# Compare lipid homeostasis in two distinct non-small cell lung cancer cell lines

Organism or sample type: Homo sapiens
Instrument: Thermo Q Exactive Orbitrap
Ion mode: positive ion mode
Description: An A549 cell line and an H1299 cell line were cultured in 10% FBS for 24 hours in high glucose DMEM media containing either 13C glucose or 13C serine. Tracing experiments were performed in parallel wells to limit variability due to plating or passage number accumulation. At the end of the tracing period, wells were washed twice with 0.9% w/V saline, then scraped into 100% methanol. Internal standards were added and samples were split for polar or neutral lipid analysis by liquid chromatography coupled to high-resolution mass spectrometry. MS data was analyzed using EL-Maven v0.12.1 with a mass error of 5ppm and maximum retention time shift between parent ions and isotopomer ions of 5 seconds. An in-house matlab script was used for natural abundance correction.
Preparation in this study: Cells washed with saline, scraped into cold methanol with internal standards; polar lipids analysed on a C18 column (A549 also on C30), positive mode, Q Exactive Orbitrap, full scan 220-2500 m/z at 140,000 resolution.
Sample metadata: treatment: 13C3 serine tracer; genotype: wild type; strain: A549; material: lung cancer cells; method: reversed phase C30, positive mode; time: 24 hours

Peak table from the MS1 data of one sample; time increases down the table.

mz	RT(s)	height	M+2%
860.689	1847	2.0e5	-
680.579	1847	1.9e5	-
706.494	1847	1.9e5	-
580.493	1847	1.9e5	-
284.266	1847	1.9e5	-
533.230	1847	1.9e5	-
371.101	1847	1.8e5	-
1007.863	1848	1.9e5	-
404.244	1849	2.5e5	-
273.097	1849	2.3e5	-
433.330	1849	2.2e5	-
312.253	1849	1.9e5	-
790.588	1849	1.9e5	-
711.639	1849	4.8e5	-
710.516	1849	2.0e5	-
629.562	1849	1.8e5	-
433.343	1852	2.0e5	-
635.489	1853	2.7e5	-
297.242	1857	2.7e5	-
565.537	1857	2.7e5	-
492.332	1857	2.1e5	-
527.320	1858	1.8e5	-
730.569	1859	4.2e5	-
919.880	1859	3.0e5	-
555.251	1859	1.8e5	-
341.305	1860	3.4e5	-
791.735	1860	3.1e5	-
757.697	1860	2.5e5	-
297.290	1860	2.4e5	-
1008.962	1861	2.3e5	-
388.220	1861	1.8e5	-
769.719	1862	2.2e5	-
763.704	1862	2.2e5	-
732.547	1862	2.2e5	-
537.506	1863	3.2e5	-
643.578	1863	2.4e5	-
593.569	1863	2.3e5	-
1014.950	1863	1.8e5	-
1311.189	1864	3.4e5	-
481.444	1864	2.8e5	-
